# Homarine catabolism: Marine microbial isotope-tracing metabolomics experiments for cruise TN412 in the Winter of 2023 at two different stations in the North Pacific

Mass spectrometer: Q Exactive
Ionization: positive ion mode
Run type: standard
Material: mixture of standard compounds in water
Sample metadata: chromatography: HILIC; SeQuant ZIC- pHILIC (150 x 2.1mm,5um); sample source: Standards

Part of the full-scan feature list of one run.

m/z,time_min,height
91.055,0.04,1.7e6
95.050,0.04,1.5e6
139.112,0.04,5.2e5
109.102,0.04,3.8e5
371.101,0.04,3.5e5
121.101,0.04,3.5e5
136.022,0.04,3.4e5
158.027,0.06,9.9e6
141.001,0.06,3.1e6
77.039,0.06,1.2e6
105.045,0.06,3.6e5
107.086,0.06,3.4e5
74.061,0.09,1.5e7
60.045,0.09,4.2e6
61.040,0.09,1.9e6
100.076,0.09,1.4e6
102.055,0.09,8.9e5
99.056,0.09,6.5e5
84.056,0.09,6.4e5
231.116,0.10,3.3e6
88.076,0.10,2.4e6
111.092,0.10,2.3e6
236.072,0.10,2.0e6
259.148,0.10,8.0e5
112.076,0.10,7.0e5
86.061,0.10,5.6e5
70.066,0.10,4.8e5
87.092,0.10,3.9e5
128.954,0.12,1.6e8
234.918,0.12,4.0e7
274.910,0.12,2.8e7
168.946,0.12,2.1e7
62.982,0.12,1.7e7
318.900,0.12,6.9e6
446.847,0.12,4.3e6
113.108,0.12,3.4e6
486.865,0.12,3.3e6
252.928,0.12,2.2e6
212.936,0.12,2.2e6
800.813,0.12,1.7e6
552.811,0.12,1.6e6
654.830,0.12,1.4e6
694.848,0.12,1.4e6
592.829,0.12,1.1e6
676.812,0.12,1.0e6
96.081,0.12,9.5e5
358.893,0.12,9.5e5
778.831,0.12,8.9e5
530.830,0.12,8.7e5
822.794,0.12,7.6e5
139.123,0.12,7.1e5
698.795,0.12,5.9e5
758.821,0.12,5.6e5
658.775,0.12,5.2e5
592.803,0.12,5.2e5
884.794,0.12,4.9e5
236.922,0.12,4.6e5
276.915,0.12,4.4e5
769.812,0.12,4.4e5
612.838,0.12,4.2e5
760.792,0.12,3.8e5
717.829,0.12,3.7e5
341.886,0.12,3.7e5
633.849,0.12,3.6e5
707.811,0.12,3.5e5
100.113,0.12,3.5e5
782.775,0.12,2.8e5
623.828,0.12,2.7e5
780.801,0.12,2.7e5
115.123,0.14,2.7e6
253.924,0.14,7.4e5
157.134,0.14,5.6e5
383.400,0.14,4.3e5
102.128,0.14,3.6e5
116.107,0.14,2.7e5
549.863,0.14,2.6e5
527.881,0.14,2.6e5
74.097,0.15,6.6e6
72.081,0.15,4.6e6
319.895,0.15,1.2e6
324.077,0.17,5.9e5
213.931,0.17,2.6e5
309.041,0.18,5.5e5
359.888,0.18,5.4e5
425.859,0.18,4.5e5
367.094,0.22,4.6e5
284.197,0.26,4.2e5
92.037,0.29,8.9e5
64.017,0.29,8.2e5
83.061,0.39,6.2e5
297.050,0.40,3.6e5
85.077,0.42,4.6e5
83.061,0.55,6.6e5
92.037,0.62,9.9e5
339.265,0.62,3.3e5
341.104,0.65,1.1e6
83.061,0.65,7.5e5
296.046,0.70,8.3e6
98.072,0.97,1.5e6
73.077,0.97,1.1e6
112.087,0.97,6.9e5
101.071,0.97,6.2e5
97.077,0.97,3.9e5
140.082,0.97,3.6e5
110.072,0.97,2.6e5
269.035,0.98,9.6e5
96.089,1.16,3.3e5
88.076,1.18,3.6e5
437.074,1.42,3.3e5
432.118,1.44,6.4e5
460.150,1.44,3.0e5
292.176,1.48,2.6e5
145.086,1.50,8.4e5
380.264,1.53,5.8e5
380.228,1.53,3.0e5
352.233,1.54,1.7e6
234.134,1.54,9.7e5
248.149,1.54,3.9e5
220.118,1.56,8.2e5
262.165,1.56,7.2e5
101.060,1.57,1.7e6
115.076,1.57,1.6e6
207.159,1.57,1.4e6
83.061,1.57,6.1e5
264.181,1.57,4.1e5
221.185,1.57,3.9e5
225.196,1.57,3.4e5
224.186,1.60,7.8e5
130.086,1.60,5.8e5
218.103,1.62,5.3e5
84.045,1.62,3.0e5
204.087,1.65,5.0e6
232.118,1.65,1.7e6
163.133,1.65,3.8e5
260.165,1.66,3.9e6
308.207,1.66,2.0e6
159.102,1.66,1.1e6
364.197,1.66,9.3e5
285.131,1.66,2.9e5
116.071,1.68,3.7e5
280.176,1.68,3.2e5
257.100,1.68,2.7e5
133.086,1.74,7.5e5
217.107,1.74,5.6e5
260.150,1.74,5.1e5
294.191,1.76,4.7e6
87.045,1.76,1.3e6
223.125,1.76,1.1e6
350.181,1.76,1.0e6
85.029,1.76,9.3e5
131.070,1.76,6.9e5
217.078,1.76,3.7e5
271.115,1.77,8.1e5
266.160,1.77,2.9e5
145.086,1.79,1.3e6
278.160,1.80,3.4e6
250.129,1.80,8.7e5
233.102,1.80,7.9e5
255.084,1.80,7.7e5
305.049,1.80,7.2e5
137.164,1.82,7.5e6
133.139,1.82,2.1e6
327.031,1.82,7.4e5
138.167,1.82,5.3e5
134.145,1.82,4.5e5
64.017,1.82,3.6e5
292.139,1.88,7.1e5
320.171,1.89,1.2e6
98.072,1.92,7.2e5
246.134,1.94,4.7e5
280.176,1.95,2.3e6
257.100,1.95,4.2e5
203.092,1.95,3.3e5
119.071,1.95,3.1e5
117.055,1.97,3.6e5
264.144,2.01,1.6e6
101.060,2.01,1.5e6
236.113,2.01,6.8e5
241.068,2.01,5.4e5
80.050,2.03,5.0e5
219.087,2.03,4.3e5
74.061,2.04,5.1e5
115.039,2.04,2.8e5
96.089,2.06,3.3e5
102.092,2.06,3.2e5
72.081,2.07,3.3e5
278.160,2.12,2.5e6
85.029,2.12,1.2e6
131.070,2.12,8.4e5
114.092,2.12,5.2e5
176.128,2.12,3.0e5
255.084,2.12,2.9e5
148.097,2.14,6.6e5
334.150,2.15,1.7e6
306.119,2.15,7.3e5
322.186,2.15,4.5e5
223.200,2.23,7.4e5
118.032,2.26,4.0e6
248.113,2.26,2.9e6
276.144,2.26,2.8e6
90.038,2.26,2.2e6
231.086,2.26,1.1e6
113.060,2.26,4.3e5
290.124,2.26,4.3e5
318.155,2.26,4.2e5
264.144,2.27,9.7e6
192.991,2.27,1.5e6
85.077,2.27,9.3e5
103.087,2.27,5.5e5
162.113,2.27,3.2e5
85.029,2.29,4.6e6
134.081,2.29,2.8e6
191.029,2.29,2.0e6
117.055,2.29,2.0e6
241.068,2.29,1.6e6
247.167,2.29,1.5e6
239.139,2.29,1.1e6
231.022,2.29,1.0e6
236.113,2.29,7.3e5
120.066,2.29,7.2e5
129.055,2.29,3.5e5
103.039,2.29,3.3e5
296.994,2.29,3.2e5
101.024,2.29,3.0e5
73.077,2.30,4.0e6
98.072,2.30,3.1e6
101.071,2.30,2.4e6
112.087,2.30,1.9e6
124.087,2.30,1.5e6
211.058,2.30,1.4e6
97.077,2.30,1.1e6
140.082,2.30,9.4e5
83.061,2.30,9.0e5
110.072,2.30,7.8e5
122.072,2.30,7.7e5
221.185,2.30,7.4e5
137.082,2.30,7.1e5
84.056,2.30,5.8e5
151.098,2.30,4.9e5
102.067,2.30,4.3e5
125.082,2.30,4.1e5
125.071,2.30,3.7e5
149.082,2.30,3.7e5
113.071,2.30,3.3e5
117.066,2.30,3.2e5
163.098,2.30,3.1e5
233.040,2.30,3.1e5
89.072,2.30,3.0e5
181.108,2.30,3.0e5
87.092,2.30,2.7e5
220.119,2.30,2.6e5
165.114,2.30,2.6e5
234.134,2.32,2.3e6
115.076,2.32,3.5e5
234.097,2.32,3.2e5
206.103,2.33,3.9e6
87.045,2.33,3.6e6
189.076,2.33,1.2e6
171.065,2.33,4.0e5
123.041,2.36,4.0e5
136.062,2.36,2.9e5
298.097,2.38,4.2e6
220.082,2.41,6.0e5
88.076,2.41,3.4e5
118.087,2.42,1.0e6
104.071,2.42,6.8e5
88.076,2.50,3.2e5
98.072,2.64,6.3e5
98.072,2.76,9.5e5
287.062,2.81,3.1e5
127.050,2.96,7.1e5
96.089,3.04,3.3e5
85.077,3.07,4.2e5
105.055,3.25,3.2e5
98.072,3.34,7.2e5
83.061,3.34,5.9e5
96.089,3.38,4.0e5
103.039,3.41,2.9e5
140.082,3.45,4.0e7
85.029,3.45,3.5e5
141.079,3.46,4.4e5
81.045,3.46,4.3e5
272.970,3.46,4.3e5
122.072,3.46,3.7e5
74.061,3.51,3.0e5
92.037,3.58,1.1e6
85.077,3.64,2.9e5
113.116,3.66,4.4e6
83.061,3.66,8.4e5
581.219,3.66,3.6e5
166.123,3.67,7.1e7
121.065,3.67,1.3e7
118.065,3.67,2.2e6
91.055,3.67,9.9e5
103.055,3.69,1.3e6
62.982,3.71,8.4e5
167.120,3.71,2.7e5
74.097,3.72,7.2e5
93.070,3.72,5.3e5
73.077,3.77,4.3e5
252.109,3.86,4.2e7
253.106,3.86,6.2e5
136.062,3.87,1.2e7
105.055,3.93,3.8e5
98.072,3.97,1.2e6
73.077,3.97,7.3e5
213.073,3.97,6.5e5
112.087,3.97,4.5e5
101.071,3.97,3.8e5
92.037,4.06,1.1e6
98.072,4.39,1.7e6
112.087,4.39,1.2e6
97.077,4.39,7.5e5
122.072,4.39,7.3e5
110.072,4.39,7.3e5
73.077,4.39,6.6e5
137.082,4.39,6.0e5
136.087,4.39,4.3e5
151.098,4.39,4.1e5
125.082,4.39,4.0e5
101.071,4.39,3.9e5
154.098,4.39,3.0e5
163.098,4.39,3.0e5
149.082,4.39,3.0e5
74.097,4.45,6.8e5
268.015,4.56,5.1e5
83.061,4.62,8.9e5
338.342,4.76,1.2e6
250.988,4.77,7.6e6
74.097,4.77,6.9e5
85.077,4.79,3.0e5
137.046,4.82,2.4e6
104.071,4.83,8.8e5
265.004,4.91,4.5e5
87.045,4.94,4.4e5
88.076,4.95,3.7e5
85.077,5.12,4.4e5
96.089,5.13,4.1e5
234.159,5.13,3.6e5
98.072,5.16,6.8e5
232.154,5.18,3.8e7
90.092,5.27,4.4e5
137.059,5.30,1.7e6
136.062,5.32,9.3e7
386.043,5.32,1.2e6
431.100,5.32,2.9e5
85.077,5.32,2.8e5
112.087,5.35,3.1e5
119.036,5.36,6.2e5
521.097,5.36,4.9e5
83.061,5.59,8.1e5
74.097,5.59,7.2e5
85.077,5.62,5.0e5
112.112,5.63,5.4e7
95.086,5.68,4.9e6
115.064,5.69,7.8e5
364.047,5.71,6.3e5
114.066,5.72,6.6e7
227.125,5.74,1.7e6
136.048,5.74,1.2e6
83.061,5.74,7.4e5
85.077,5.86,3.7e5
136.994,5.89,8.5e5
98.072,5.98,1.7e6
73.077,5.98,1.2e6
62.982,5.98,8.4e5
112.087,5.98,8.2e5
101.071,5.98,5.7e5
168.946,5.98,3.6e5
97.077,5.98,3.4e5
110.072,5.98,3.4e5
137.082,5.98,2.7e5
276.196,6.03,8.5e5
83.061,6.24,6.3e5
60.082,6.36,5.6e5
85.077,6.42,3.2e5
83.061,6.44,6.1e5
60.082,6.47,7.7e5
247.167,6.47,4.3e5
74.061,6.51,2.6e5
98.072,6.53,4.4e5
123.041,6.54,3.8e5
61.040,6.56,8.2e6
83.061,6.65,6.2e5
218.139,6.74,3.8e7
88.076,6.74,4.1e5
149.023,6.76,2.9e5
239.139,6.79,7.9e5
85.029,6.80,3.3e5
92.037,6.85,9.7e5
83.061,6.88,7.7e5
112.087,6.88,2.7e5
83.061,6.94,6.4e5
88.076,6.95,4.1e5
85.077,7.07,3.9e5
74.097,7.18,7.4e5
84.045,7.33,3.0e6
83.061,7.33,6.9e5
104.107,7.37,3.7e5
102.055,7.38,3.7e6
